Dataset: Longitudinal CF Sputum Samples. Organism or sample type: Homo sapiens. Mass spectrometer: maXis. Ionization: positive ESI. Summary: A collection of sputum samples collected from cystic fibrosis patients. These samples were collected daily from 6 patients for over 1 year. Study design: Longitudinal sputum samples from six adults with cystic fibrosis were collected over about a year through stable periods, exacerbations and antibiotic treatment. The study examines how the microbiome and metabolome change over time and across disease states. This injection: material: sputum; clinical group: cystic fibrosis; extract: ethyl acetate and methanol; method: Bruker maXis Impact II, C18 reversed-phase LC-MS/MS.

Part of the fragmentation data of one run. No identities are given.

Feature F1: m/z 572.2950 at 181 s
strong (>30%): 229.1541
medium (5-30%): 201.1240 203.1005 229.1207 230.1554 244.1287 245.0765 456.2054 570.2982 572.3009

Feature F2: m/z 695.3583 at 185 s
strong (>30%): 373.2084 695.3605
medium (5-30%): 215.1386 321.1510 374.2083 407.1934 454.2313 481.2141 692.3534 693.3538

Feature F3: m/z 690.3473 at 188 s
strong (>30%): 435.1902
medium (5-30%): 185.1257 244.0947 251.1049 268.1270 355.2000 373.2069 436.1911 506.2225 690.3479

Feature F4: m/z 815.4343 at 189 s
strong (>30%): 815.4351
medium (5-30%): 201.1242 215.1377 229.1543 244.1288 446.2607 812.4263 813.4389
weak (<5%): 343.1651 587.3005

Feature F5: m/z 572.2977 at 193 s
strong (>30%): 229.1539
medium (5-30%): 129.1040 187.1070 201.1241 215.1385 230.1570 243.1337 245.0774 464.7227 572.2947

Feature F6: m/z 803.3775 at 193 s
strong (>30%): 415.2524 559.3079 668.2851 686.2944 803.3763
medium (5-30%): 424.2178 472.2756 573.2089 669.2866 687.2975

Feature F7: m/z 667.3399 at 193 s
strong (>30%): 230.1129 297.1536
medium (5-30%): 136.0740 201.1216 215.1406 229.1545 231.1141 279.0960 325.1487 438.2358

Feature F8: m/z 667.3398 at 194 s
strong (>30%): 230.1136 297.1544 325.1500
medium (5-30%): 129.1035 201.1217 213.0827 215.1407 229.1159 231.1163 263.1376

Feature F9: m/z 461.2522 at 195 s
strong (>30%): 129.1031 136.0746 187.1430 201.1234 215.1393 229.1171 243.1342 263.1376 458.3095
medium (5-30%): 233.1486

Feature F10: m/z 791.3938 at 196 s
strong (>30%): 435.1881 791.3934
medium (5-30%): 229.1550 233.0939 286.1435 286.1723 357.2108 436.1915 506.2267 789.4049

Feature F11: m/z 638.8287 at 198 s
strong (>30%): 215.1377 382.2065 400.2151 414.2332 481.2741 636.3098 638.8298
medium (5-30%): 354.1706 383.2031 637.3127

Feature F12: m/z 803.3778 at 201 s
strong (>30%): 415.2548 472.2743 555.2059 559.3065 668.2867 669.2885 686.2972 687.3018 803.3760
medium (5-30%): 573.2161

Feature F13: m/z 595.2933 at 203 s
strong (>30%): 110.0736 136.0726 211.1431 215.1362 229.1520 263.1389 397.2053 482.2921 486.2598 595.2896

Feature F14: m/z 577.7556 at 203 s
strong (>30%): 102.0568 120.0810 185.1651 187.0698 215.1386 229.1176 229.1542 277.1173 413.1301 575.3071

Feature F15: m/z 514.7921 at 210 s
strong (>30%): 215.1374 243.1331 514.7984
medium (5-30%): 129.1029 201.1211 229.1544 286.1738 357.1740 458.2491 512.3116

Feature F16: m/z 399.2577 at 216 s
strong (>30%): 86.0971 110.0715 120.0820 127.0874 129.1014 136.0749 143.1183 229.1552
medium (5-30%): 159.0901 195.1153

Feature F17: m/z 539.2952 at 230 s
strong (>30%): 120.0810 201.1229 215.1373 233.1642 263.1370 474.2663
medium (5-30%): 86.0976 132.1002 245.1869 295.1625

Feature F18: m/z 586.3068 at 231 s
strong (>30%): 243.1694
medium (5-30%): 120.0795 201.1222 215.1375 229.1170 229.1532 244.1722 245.0757 344.1435 356.2148

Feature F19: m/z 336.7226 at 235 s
strong (>30%): 188.0699 197.1023 235.1222 299.2191 327.2124
medium (5-30%): 86.0986 120.0796 195.0894 214.1306 296.1361

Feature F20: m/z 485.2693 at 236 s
strong (>30%): 120.0788 129.1012 136.0748 199.1791 215.1393 243.1335 245.1833
medium (5-30%): 86.0952 213.0852 243.1655

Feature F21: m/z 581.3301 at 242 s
strong (>30%): 581.3305
medium (5-30%): 129.1009 132.1010 186.1249 201.1227 215.1374 226.1159 229.1543 233.1497 556.7859

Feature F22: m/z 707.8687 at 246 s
strong (>30%): 231.1700 415.2535 416.2558 583.7805 640.3224 640.8237 707.8686
medium (5-30%): 413.2387 562.3203 584.2858

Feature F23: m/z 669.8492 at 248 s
strong (>30%): 229.1531 263.1382
medium (5-30%): 120.0806 166.0898 227.1001 237.1317 264.1406 313.1539 323.1719 667.3282

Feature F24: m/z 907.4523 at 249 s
strong (>30%): 343.1607 619.2709 907.4516
medium (5-30%): 289.1860 418.2266 434.2004 490.2287 733.3507 776.3552 890.4222

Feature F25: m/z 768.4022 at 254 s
strong (>30%): 768.4090
medium (5-30%): 145.0949 173.0909 394.1951 401.2180 487.2518 500.2746 689.2886 765.9300 766.3828

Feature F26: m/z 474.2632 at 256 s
strong (>30%): 86.0980 130.0855 136.0741 147.1120 215.1382 253.1593 278.1515 391.2358
medium (5-30%): 244.1103 426.3116

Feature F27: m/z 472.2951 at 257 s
strong (>30%): 86.0980 129.0994 132.1004 136.0733 147.1105 229.1520 253.1694 278.1544 383.2780 426.3161

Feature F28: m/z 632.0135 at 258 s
strong (>30%): 120.0827 201.1248 229.1571 263.1383 298.1382 316.1495 318.1801 341.2206 411.2219 632.0062

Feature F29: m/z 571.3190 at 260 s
strong (>30%): 86.0969 129.1032 199.1768 215.1390 217.1343 227.1754 229.1550 245.1278 258.1448 265.1519

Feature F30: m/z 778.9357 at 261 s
strong (>30%): 120.0795 200.1361 229.1531 441.2702 553.2948 588.3319 589.3462 705.3721 777.4245 778.9406

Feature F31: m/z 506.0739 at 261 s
strong (>30%): 129.1008 187.1441 199.1784 229.1512
medium (5-30%): 120.0822 171.1139 201.1220 215.1387 229.1175 385.2440

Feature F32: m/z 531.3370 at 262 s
strong (>30%): 86.0975 159.0902 187.1442 215.1374 272.1711
medium (5-30%): 120.0791 199.1818 213.1580 229.1536 233.1484

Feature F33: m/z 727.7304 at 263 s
strong (>30%): 187.1438 215.1395 727.7281
medium (5-30%): 188.1455 216.1425 330.1664 377.1447 490.2350 573.2701 721.3917

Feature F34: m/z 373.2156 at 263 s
strong (>30%): 132.1012 159.0925 255.1483 272.1743
medium (5-30%): 130.0658 144.0790 170.0605 200.1422 227.1551 312.1725

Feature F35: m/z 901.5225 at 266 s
strong (>30%): 415.2166 528.3010 641.3843 770.4308 901.5214
medium (5-30%): 314.1694 416.2211 623.3791 642.3893 771.4349

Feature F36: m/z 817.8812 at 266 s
strong (>30%): 86.0911 101.0715 120.0808 187.1436 215.1364 557.3244 558.3288 571.3022 684.3766 817.8853

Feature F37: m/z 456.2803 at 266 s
strong (>30%): 173.1298 201.1223 229.1540
medium (5-30%): 146.1160 159.0914 214.1579 225.1230 242.1475 257.1229 370.2008

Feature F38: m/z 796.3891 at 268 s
strong (>30%): 159.0911 213.0842 229.1536 279.1303 437.2013
medium (5-30%): 230.1543 373.1459 458.2373 464.2094 492.2390

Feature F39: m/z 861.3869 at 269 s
strong (>30%): 548.2682 861.3936
medium (5-30%): 215.1408 671.3130 857.4479 858.4312 858.4572 858.7181 859.4233 859.4869

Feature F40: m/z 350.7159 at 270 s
strong (>30%): 201.1242 229.1177
medium (5-30%): 86.0972 114.0382 141.1029 156.0998 160.0423 197.1277 202.1244 298.1673

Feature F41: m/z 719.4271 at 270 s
strong (>30%): 229.1548 246.0933 359.1754 360.1763 472.2552 571.3258 719.4219
medium (5-30%): 440.2866 473.2603 717.4044

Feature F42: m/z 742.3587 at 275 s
strong (>30%): 742.3629
medium (5-30%): 129.1003 215.1383 229.1521 246.0863 512.3015 738.8851 739.3502 740.2793 740.4189

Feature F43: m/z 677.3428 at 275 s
strong (>30%): 120.0803 202.0812 331.1393 349.1507 564.3095 677.3432
medium (5-30%): 174.0879 350.1494 448.2157 576.8040

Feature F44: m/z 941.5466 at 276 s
strong (>30%): 600.3162 696.3749 713.3990 714.4000 941.5454
medium (5-30%): 470.2019 487.2245 583.2886 685.4088 697.3788

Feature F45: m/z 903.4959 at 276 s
strong (>30%): 903.4955
medium (5-30%): 342.2008 441.2676 477.2668 560.2518 560.3449 588.3344 589.3398 633.3707 843.4586

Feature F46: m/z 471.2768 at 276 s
strong (>30%): 229.1535
medium (5-30%): 86.0951 120.0796 159.0916 230.1582 261.1675 342.2114 356.2219 374.1425 455.2850

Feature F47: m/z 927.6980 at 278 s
strong (>30%): 632.2554 654.2365 923.0142 924.0090 924.9917 925.4872 925.7752 927.7007
medium (5-30%): 475.2339 925.0360

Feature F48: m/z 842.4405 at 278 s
strong (>30%): 842.4374
medium (5-30%): 215.1377 279.1675 576.3066 758.0344 759.9099 760.3990 832.4309 839.9550 840.4551

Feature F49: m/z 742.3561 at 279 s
strong (>30%): 742.3594
medium (5-30%): 233.1587 357.1466 551.2607 558.3344 653.6225 733.8566 734.3562 739.4068 740.4026

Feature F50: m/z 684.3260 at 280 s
strong (>30%): 247.1084
medium (5-30%): 175.0693 187.1030 215.1435 229.1535 248.1071 263.1382 342.2015 415.2527 455.2846

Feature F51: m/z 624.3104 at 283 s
strong (>30%): 185.1634 247.1112
medium (5-30%): 120.0801 187.1425 213.1600 215.1442 229.1168 248.1140 249.1083 622.0246

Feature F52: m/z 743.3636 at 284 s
strong (>30%): 246.0900 333.1237 743.3621
medium (5-30%): 104.0520 229.1537 288.2033 564.3136 579.2575 733.8611 734.3516

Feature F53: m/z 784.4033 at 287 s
strong (>30%): 120.0808 171.1100 624.8224 625.3225 782.5138 784.4077
medium (5-30%): 166.0856 229.1541 373.2465 613.1164

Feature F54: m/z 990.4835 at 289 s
strong (>30%): 229.1531 320.6687
medium (5-30%): 230.1107 230.1602 360.1848 640.3380 641.3464 701.3664 987.0347 988.0312

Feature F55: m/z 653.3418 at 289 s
strong (>30%): 201.1196 229.1519 242.1534 359.1692 372.1630 428.2487 442.2662 472.2610 571.3221 634.2505

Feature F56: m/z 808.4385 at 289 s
strong (>30%): 229.1526 808.4450
medium (5-30%): 159.0949 243.1284 279.1409 510.2949 587.7787 661.8880 694.3533 716.9314

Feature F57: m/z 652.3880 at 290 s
strong (>30%): 212.1001 229.1535 246.0913 359.1761 372.1579 442.2633 472.2563 485.2359 542.2311 571.3250

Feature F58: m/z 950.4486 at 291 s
strong (>30%): 950.4528
medium (5-30%): 229.1525 363.1520 769.3912 835.9459 862.3890 898.9170 903.4318 909.8995 946.5297

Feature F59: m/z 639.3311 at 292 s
strong (>30%): 120.0797 229.1541
medium (5-30%): 129.1006 169.0940 173.1299 230.1618 233.1647 463.2226 613.3199 637.3562

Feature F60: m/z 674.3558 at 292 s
strong (>30%): 136.0756 674.3545
medium (5-30%): 159.0844 166.0909 184.0735 199.1820 281.1459 358.1392 415.2334 671.5051

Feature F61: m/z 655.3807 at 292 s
strong (>30%): 212.1018 229.1537 246.0894 325.1869 359.1743 442.2658 458.2426 472.2585 509.2696 571.3257

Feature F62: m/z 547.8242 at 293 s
strong (>30%): 229.1549
medium (5-30%): 129.1047 173.1300 187.0845 215.1391 230.1578 305.1336 438.2663 442.2949 490.2307

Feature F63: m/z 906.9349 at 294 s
strong (>30%): 906.9288
medium (5-30%): 276.1187 347.1592 769.3805 862.4092 862.9268 892.4478 904.4369 904.9597
weak (<5%): 579.2679

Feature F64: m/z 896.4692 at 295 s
strong (>30%): 229.1558 813.4172 885.4836 896.4666
medium (5-30%): 215.1397 530.2940 814.4138 885.9697 886.4702 893.4557

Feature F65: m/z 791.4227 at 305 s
strong (>30%): 136.0788 605.5466 606.5487 791.4212
medium (5-30%): 184.0753 233.1452 607.5709 738.6165 785.3986 789.5250

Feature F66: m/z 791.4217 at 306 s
strong (>30%): 605.5454 791.4160
medium (5-30%): 184.0681 221.1121 606.5484 607.5585 708.3811 761.6523 776.4739 786.9100

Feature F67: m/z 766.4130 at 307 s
strong (>30%): 766.4076
medium (5-30%): 230.1228 504.2570 736.9265 737.1368 747.0419 751.9142 761.9561 762.8853 764.0698

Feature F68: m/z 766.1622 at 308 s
strong (>30%): 766.1609
medium (5-30%): 129.1028 229.1510 414.2275 597.9998 652.8484 663.3721 668.3660 719.1752 728.7456

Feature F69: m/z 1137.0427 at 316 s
strong (>30%): 1137.0460
medium (5-30%): 274.0910 293.1063 310.1405 1016.6855 1090.5566 1131.7644 1134.5825 1135.2393 1135.4896

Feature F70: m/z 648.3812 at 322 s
strong (>30%): 229.1536
medium (5-30%): 86.0978 102.0548 234.1199 287.1663 357.1747 467.2552 485.2706 598.3539 640.3632

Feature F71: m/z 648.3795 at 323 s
strong (>30%): 229.1541
medium (5-30%): 86.0977 230.1585 287.1696 315.1620 357.1747 470.2577 485.2702 598.3571 640.3770

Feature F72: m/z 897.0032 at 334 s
strong (>30%): 161.0912 576.3172 817.4520 897.0090
medium (5-30%): 519.2245 577.3219 689.4028 779.3694 789.4777 816.9542

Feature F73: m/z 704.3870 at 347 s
strong (>30%): 184.0733 339.2878
medium (5-30%): 123.0407 136.0736 340.2896 364.2558 561.5148 563.5292 702.5479 704.3825

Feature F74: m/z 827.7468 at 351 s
strong (>30%): 136.0755 253.1165
medium (5-30%): 254.1200 509.2098 566.3057 665.3927 716.8185 717.3231 752.8412 810.3897

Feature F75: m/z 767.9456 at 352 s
strong (>30%): 393.2251 403.1963 404.2012 516.2847 650.4106 767.9445
medium (5-30%): 187.1412 619.3973 627.5354 649.8909

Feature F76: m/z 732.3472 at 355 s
strong (>30%): 86.0970 184.0728 338.2752 339.2825 340.2914 512.2437 589.5542 604.7742 659.3190 660.3175

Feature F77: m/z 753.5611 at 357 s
strong (>30%): 361.2727 392.2907 613.5523
medium (5-30%): 136.0775 337.2729 362.2770 363.2829 389.3055 611.5389 614.5545

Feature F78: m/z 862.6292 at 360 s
strong (>30%): 520.5076 521.5051 603.5317
medium (5-30%): 502.4988 540.5455 604.5438 605.5545 772.7047 844.6199 860.2239

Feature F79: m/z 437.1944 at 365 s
strong (>30%): 437.1935
medium (5-30%): 119.9916 137.0546 190.9617 203.1010 232.1330 291.0961 303.1135 315.1876 319.0803

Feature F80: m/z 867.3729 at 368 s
strong (>30%): 453.1670
medium (5-30%): 437.1925 454.1700 455.1702
weak (<5%): 603.5298 604.5410

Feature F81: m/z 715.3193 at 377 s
strong (>30%): 715.3120
medium (5-30%): 298.2810 337.2623 340.2846 430.2347 431.2854 573.5149 577.5140 578.5355 708.9760

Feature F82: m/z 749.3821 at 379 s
strong (>30%): 184.0729 249.1597 277.1549 361.2718 605.5458 606.5542
medium (5-30%): 136.0734 387.2844 392.2917 607.5509

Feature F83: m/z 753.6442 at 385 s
strong (>30%): 361.2715 362.2786 392.2899 613.5557
medium (5-30%): 136.0751 337.2712 363.2826 389.3019 611.5350 614.5553

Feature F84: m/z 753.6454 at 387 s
strong (>30%): 136.0755 361.2722 362.2730 363.2861 613.5533
medium (5-30%): 120.0641 337.2684 392.2942 611.5408 614.5533

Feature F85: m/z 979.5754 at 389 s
strong (>30%): 337.2707 361.2729 482.3165 502.2922
medium (5-30%): 184.0699 362.2788 478.2863 480.3029 503.2954 542.3224

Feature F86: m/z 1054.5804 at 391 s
strong (>30%): 358.1698
medium (5-30%): 358.2135 359.1716 471.2578 524.2816 1054.5756
weak (<5%): 339.2849 726.5303 814.4236 922.0135

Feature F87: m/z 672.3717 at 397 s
strong (>30%): 184.0722
medium (5-30%): 126.0553 138.0542 162.0764 168.0641 264.2670 265.2682 339.2898 340.2877 631.6264

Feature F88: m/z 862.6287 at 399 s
strong (>30%): 264.2682 265.2678 502.4923 520.5096 603.5311 604.5335 605.5508
medium (5-30%): 504.5086 521.5095 606.5475

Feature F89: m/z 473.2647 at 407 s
strong (>30%): 433.2329
medium (5-30%): 123.1194 157.1071 236.0691 313.2616 415.2182 433.3110 449.2003 467.2008
weak (<5%): 176.9874

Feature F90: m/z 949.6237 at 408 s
strong (>30%): 496.3379
medium (5-30%): 497.3409 498.3445 518.3233
weak (<5%): 184.0724 264.2634 478.3316

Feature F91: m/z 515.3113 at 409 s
strong (>30%): 459.2452
medium (5-30%): 104.1070 478.3260 515.3124
weak (<5%): 105.1073 146.9798 313.2730 460.2467

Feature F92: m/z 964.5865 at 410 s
strong (>30%): 339.2867 340.2911
medium (5-30%): 341.2958 480.3084 481.3124

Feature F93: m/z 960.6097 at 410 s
strong (>30%): 339.2881
medium (5-30%): 340.2913 480.3070 481.3093

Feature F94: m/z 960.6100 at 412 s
strong (>30%): 339.2882 340.2885 480.3084 544.3327
medium (5-30%): 129.1034 184.0744 271.1833 481.3087 522.3530 545.3418

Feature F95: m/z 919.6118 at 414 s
strong (>30%): 339.2884 440.3113 480.3059
medium (5-30%): 340.2920 397.2700 398.2705 422.3011 441.3141 462.2945 481.3091

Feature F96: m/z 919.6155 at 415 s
strong (>30%): 339.2878 440.3125 462.2995 480.3094 482.3574
medium (5-30%): 397.2682 422.3040 441.3135 481.3111 483.3614

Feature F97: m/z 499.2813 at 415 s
strong (>30%): 184.0726 459.2458 475.2126
medium (5-30%): 104.1075 339.2914 361.2719 441.2344 457.2091 482.3601 497.3432

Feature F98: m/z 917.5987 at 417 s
strong (>30%): 438.2970 480.3078 482.3595
medium (5-30%): 104.1070 339.2885 340.2910 439.3005 462.2960 481.3097 483.3629

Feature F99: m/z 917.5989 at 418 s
strong (>30%): 480.3440 482.3595
medium (5-30%): 339.2875 438.2959 481.3436 483.3611
weak (<5%): 104.1044 439.2963 462.3025 655.5626

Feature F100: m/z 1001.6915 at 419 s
strong (>30%): 480.3409 522.3533 1001.6920
medium (5-30%): 184.0721 481.3485 482.3583 523.3572 544.3301
weak (<5%): 438.2986 504.3430
